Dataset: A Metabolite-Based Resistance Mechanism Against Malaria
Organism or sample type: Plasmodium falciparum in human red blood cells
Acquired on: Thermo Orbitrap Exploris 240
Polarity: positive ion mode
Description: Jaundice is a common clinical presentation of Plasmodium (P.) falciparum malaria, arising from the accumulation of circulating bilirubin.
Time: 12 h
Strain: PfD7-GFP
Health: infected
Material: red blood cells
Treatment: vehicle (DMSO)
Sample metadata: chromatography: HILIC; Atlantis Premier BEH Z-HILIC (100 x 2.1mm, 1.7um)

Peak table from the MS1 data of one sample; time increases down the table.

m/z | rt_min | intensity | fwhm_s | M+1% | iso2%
616.1752 | 0.03 | 3.3e5 | 3 | - | -
110.0198 | 0.04 | 4.2e5 | 4 | - | -
159.9688 | 0.06 | 3.3e5 | 4 | - | -
328.9147 | 0.06 | 2.7e5 | 4 | - | -
287.8883 | 0.06 | 2.6e5 | 4 | - | -
89.5065 | 0.06 | 2.3e5 | 4 | - | -
181.9879 | 0.06 | 2.1e5 | 5 | 20 | 21
138.9950 | 0.06 | 1.3e5 | 4 | - | -
98.5118 | 0.06 | 1.1e5 | 4 | - | -
139.9630 | 0.06 | 7.6e4 | 4 | - | -
140.9614 | 0.06 | 6.9e4 | 5 | - | -
154.9899 | 0.06 | 6.6e4 | 5 | - | -
355.8756 | 0.06 | 6.5e4 | 4 | - | -
393.3383 | 0.17 | 1.1e5 | 39 | - | -
287.1537 | 0.18 | 7.2e4 | 42 | - | -
273.1382 | 0.43 | 1.2e5 | 42 | - | -
707.4895 | 0.71 | 1.3e5 | 5 | 49 | -
776.2304 | 0.71 | 8.5e4 | 4 | - | -
680.4788 | 0.72 | 4.4e5 | 6 | 33 | -
554.1747 | 0.72 | 2.5e5 | 5 | 48 | 26
663.4520 | 0.72 | 2.3e5 | 6 | 46 | 12
628.1934 | 0.72 | 2.3e5 | 4 | 56 | -
702.2119 | 0.72 | 1.5e5 | 4 | 67 | -
721.5053 | 0.72 | 1.2e5 | 5 | 48 | -
750.4056 | 0.72 | 8.2e4 | 6 | 53 | 39
371.1004 | 0.72 | 8.0e4 | 5 | - | -
659.4800 | 0.74 | 3.0e5 | 5 | 69 | -
623.4514 | 0.74 | 2.8e5 | 5 | 66 | -
637.4669 | 0.74 | 2.6e5 | 5 | 71 | -
615.4537 | 0.74 | 2.5e5 | 5 | 58 | -
601.4384 | 0.74 | 2.4e5 | 6 | 63 | -
593.4408 | 0.74 | 2.3e5 | 5 | 64 | -
645.4645 | 0.74 | 2.2e5 | 5 | 73 | -
703.5060 | 0.74 | 2.0e5 | 6 | 76 | -
667.4775 | 0.74 | 2.0e5 | 6 | 79 | -
579.4252 | 0.74 | 2.0e5 | 6 | 70 | -
557.4121 | 0.74 | 2.0e5 | 5 | 66 | -
725.5192 | 0.74 | 1.9e5 | 6 | 75 | -
681.4939 | 0.74 | 1.8e5 | 5 | 123 | -
689.4905 | 0.74 | 1.8e5 | 5 | 71 | -
535.3991 | 0.74 | 1.7e5 | 5 | 53 | -
571.4277 | 0.74 | 1.6e5 | 5 | 80 | -
747.5322 | 0.74 | 1.5e5 | 5 | 66 | -
711.5033 | 0.74 | 1.3e5 | 5 | 83 | -
513.3862 | 0.74 | 1.1e5 | 5 | 56 | -
549.4147 | 0.74 | 1.0e5 | 5 | 67 | -
733.5165 | 0.74 | 9.2e4 | 5 | 85 | -
769.5456 | 0.74 | 8.9e4 | 6 | 71 | -
536.3889 | 0.74 | 7.9e4 | 6 | 62 | -
491.3731 | 0.74 | 7.6e4 | 6 | - | -
755.5298 | 0.74 | 6.9e4 | 4 | 107 | -
527.4018 | 0.74 | 6.9e4 | 4 | 76 | -
403.2317 | 0.74 | 6.9e4 | 5 | - | -
424.3625 | 0.75 | 5.3e5 | 6 | 22 | -
468.3885 | 0.75 | 5.2e5 | 5 | 26 | 15
512.4146 | 0.75 | 4.8e5 | 5 | 31 | -
556.4406 | 0.75 | 4.4e5 | 5 | 30 | -
380.3363 | 0.75 | 4.3e5 | 5 | 20 | -
600.4669 | 0.75 | 3.6e5 | 5 | 28 | -
336.3102 | 0.75 | 3.6e5 | 6 | 22 | -
644.4929 | 0.75 | 2.5e5 | 5 | 34 | -
394.3521 | 0.75 | 2.3e5 | 6 | 18 | -
442.3518 | 0.75 | 2.1e5 | 5 | 23 | -
482.4041 | 0.75 | 1.9e5 | 6 | 25 | -
61.0476 | 0.75 | 1.8e5 | 54 | - | -
688.5190 | 0.75 | 1.6e5 | 5 | 45 | -
452.3936 | 0.75 | 1.6e5 | 6 | 24 | -
526.4303 | 0.75 | 1.6e5 | 6 | 33 | -
333.2993 | 0.75 | 1.4e5 | 5 | - | -
540.4459 | 0.75 | 1.4e5 | 6 | 34 | -
408.3675 | 0.75 | 1.4e5 | 7 | 25 | -
319.2836 | 0.75 | 1.4e5 | 6 | - | -
570.4563 | 0.75 | 1.3e5 | 6 | 35 | -
456.3674 | 0.75 | 1.3e5 | 5 | - | -
515.3653 | 0.75 | 1.2e5 | 5 | 50 | -
496.4198 | 0.75 | 1.2e5 | 6 | - | -
364.3414 | 0.75 | 1.2e5 | 6 | - | -
485.3553 | 0.75 | 1.1e5 | 5 | 63 | -
614.4823 | 0.75 | 1.1e5 | 6 | 34 | -
584.4720 | 0.75 | 1.1e5 | 6 | - | -
463.3419 | 0.75 | 1.0e5 | 5 | 41 | -
514.3754 | 0.75 | 1.0e5 | 6 | - | -
492.3627 | 0.75 | 9.8e4 | 6 | - | -
732.5452 | 0.75 | 9.6e4 | 6 | - | -
470.3485 | 0.75 | 9.5e4 | 5 | - | -
537.3785 | 0.75 | 9.3e4 | 5 | - | -
378.3570 | 0.75 | 9.1e4 | 6 | - | -
471.3393 | 0.75 | 9.0e4 | 5 | - | -
493.3523 | 0.75 | 8.9e4 | 5 | 53 | -
441.3294 | 0.75 | 8.7e4 | 5 | - | -
628.4981 | 0.75 | 8.4e4 | 6 | - | -
363.3097 | 0.75 | 8.0e4 | 6 | - | -
658.5084 | 0.75 | 8.0e4 | 6 | - | -
558.4013 | 0.75 | 7.8e4 | 5 | - | -
507.3678 | 0.75 | 7.6e4 | 5 | - | -
370.2944 | 0.75 | 7.4e4 | 6 | - | -
529.3810 | 0.75 | 7.3e4 | 4 | - | -
603.4178 | 0.75 | 7.2e4 | 4 | - | -
672.5242 | 0.75 | 6.8e4 | 5 | - | -
400.3050 | 0.77 | 3.7e5 | 5 | 23 | -
386.2894 | 0.77 | 3.6e5 | 5 | 26 | -
414.3206 | 0.77 | 3.3e5 | 6 | 22 | -
428.3362 | 0.77 | 2.4e5 | 5 | 32 | -
444.3310 | 0.77 | 1.4e5 | 6 | 27 | -
308.2790 | 0.77 | 1.3e5 | 5 | - | -
386.3257 | 0.77 | 1.2e5 | 5 | - | -
358.2945 | 0.77 | 1.0e5 | 5 | - | -
442.3154 | 0.77 | 1.0e5 | 6 | - | -
661.1548 | 0.77 | 1.0e5 | 5 | 40 | -
458.3467 | 0.77 | 8.9e4 | 7 | - | -
449.3263 | 0.77 | 8.8e4 | 4 | - | -
416.3361 | 0.77 | 8.7e4 | 6 | - | -
369.2625 | 0.77 | 8.5e4 | 6 | - | -
678.1817 | 0.77 | 8.4e4 | 5 | - | -
472.3622 | 0.77 | 8.0e4 | 5 | - | -
559.3918 | 0.77 | 8.0e4 | 6 | 53 | -
301.1541 | 0.77 | 7.7e4 | 5 | - | -
385.2934 | 0.77 | 7.5e4 | 4 | - | -
344.2788 | 0.77 | 7.4e4 | 6 | - | -
291.2525 | 0.77 | 7.2e4 | 4 | - | -
274.1460 | 0.77 | 7.2e4 | 8 | - | -
456.3312 | 0.77 | 6.8e4 | 6 | - | -
384.3102 | 0.77 | 6.8e4 | 4 | - | -
356.2789 | 0.77 | 6.7e4 | 8 | - | -
500.3782 | 0.77 | 6.6e4 | 4 | - | -
329.1489 | 0.79 | 4.5e5 | 6 | 19 | -
372.2737 | 0.79 | 3.5e5 | 6 | 22 | -
294.2269 | 0.79 | 1.8e5 | 6 | - | -
416.2999 | 0.79 | 1.8e5 | 6 | 23 | -
432.2371 | 0.79 | 1.7e5 | 5 | - | -
208.0963 | 0.79 | 1.6e5 | 5 | - | -
343.1281 | 0.79 | 1.5e5 | 6 | - | -
277.2004 | 0.79 | 1.4e5 | 5 | - | -
430.3154 | 0.79 | 1.3e5 | 6 | 33 | -
414.2843 | 0.79 | 1.2e5 | 6 | - | -
357.2628 | 0.79 | 1.2e5 | 6 | - | -
371.2784 | 0.79 | 1.1e5 | 6 | - | -
388.3049 | 0.79 | 1.1e5 | 6 | - | -
171.1376 | 0.79 | 1.1e5 | 6 | - | -
402.3205 | 0.79 | 1.0e5 | 6 | - | -
359.1594 | 0.79 | 1.0e5 | 6 | - | -
341.2315 | 0.79 | 1.0e5 | 6 | - | -
428.2998 | 0.79 | 9.9e4 | 6 | - | -
377.2289 | 0.79 | 9.5e4 | 6 | - | -
460.2683 | 0.79 | 9.0e4 | 5 | - | -
330.2632 | 0.79 | 8.8e4 | 6 | - | -
363.2134 | 0.79 | 8.4e4 | 4 | - | -
322.2581 | 0.79 | 8.2e4 | 6 | - | -
355.2471 | 0.79 | 7.5e4 | 6 | - | -
444.2946 | 0.79 | 6.5e4 | 6 | - | -
358.2581 | 0.80 | 3.4e5 | 6 | 24 | -
254.1018 | 0.80 | 3.3e5 | 6 | - | -
344.2424 | 0.80 | 3.2e5 | 5 | - | -
269.1279 | 0.80 | 3.0e5 | 5 | 20 | -
402.2842 | 0.80 | 2.0e5 | 6 | 23 | -
210.1121 | 0.80 | 1.7e5 | 5 | - | -
178.0859 | 0.80 | 1.7e5 | 3 | - | -
271.1072 | 0.80 | 1.5e5 | 5 | - | -
374.2893 | 0.80 | 1.4e5 | 6 | - | -
343.2471 | 0.80 | 1.4e5 | 6 | - | -
329.2316 | 0.80 | 1.3e5 | 5 | - | -
400.2686 | 0.80 | 1.2e5 | 6 | - | -
331.1282 | 0.80 | 1.1e5 | 6 | - | -
327.2159 | 0.80 | 1.0e5 | 6 | - | -
313.2003 | 0.80 | 9.9e4 | 5 | - | -
293.1953 | 0.80 | 9.6e4 | 5 | - | -
365.2290 | 0.80 | 9.3e4 | 6 | - | -
310.2218 | 0.80 | 8.8e4 | 7 | - | -
299.1384 | 0.80 | 8.3e4 | 5 | - | -
349.1977 | 0.80 | 8.2e4 | 4 | - | -
295.1899 | 0.80 | 7.9e4 | 5 | - | -
311.2209 | 0.80 | 7.0e4 | 6 | - | -
407.2395 | 0.80 | 6.9e4 | 5 | - | -
335.1822 | 0.80 | 6.9e4 | 5 | - | -
309.2055 | 0.80 | 6.6e4 | 5 | - | -
375.1542 | 0.82 | 3.4e5 | 6 | 18 | -
388.2686 | 0.82 | 2.6e5 | 6 | 20 | -
330.2268 | 0.82 | 2.4e5 | 6 | - | -
392.2174 | 0.82 | 2.3e5 | 6 | 40 | -
255.1123 | 0.82 | 1.9e5 | 4 | - | -
316.2112 | 0.82 | 1.8e5 | 6 | - | -
360.2737 | 0.82 | 1.8e5 | 5 | - | -
625.1769 | 0.82 | 1.8e5 | 8 | 31 | 51
384.2948 | 0.82 | 1.7e5 | 6 | - | -
332.2425 | 0.82 | 1.7e5 | 6 | - | -
318.2268 | 0.82 | 1.7e5 | 6 | - | -
346.2580 | 0.82 | 1.6e5 | 6 | - | -
372.2373 | 0.82 | 1.5e5 | 6 | - | -
369.1413 | 0.82 | 1.5e5 | 5 | - | -
386.2529 | 0.82 | 1.4e5 | 6 | - | -
315.2158 | 0.82 | 1.4e5 | 5 | - | -
404.2059 | 0.82 | 1.3e5 | 6 | - | -
337.1977 | 0.82 | 1.2e5 | 5 | - | -
351.2134 | 0.82 | 1.1e5 | 5 | - | -
404.2634 | 0.82 | 1.1e5 | 6 | - | -
379.2083 | 0.82 | 1.1e5 | 6 | - | -
416.2634 | 0.82 | 1.0e5 | 7 | - | -
361.1750 | 0.82 | 1.0e5 | 7 | 34 | -
267.1587 | 0.82 | 9.2e4 | 5 | - | -
442.3366 | 0.82 | 8.3e4 | 6 | - | -
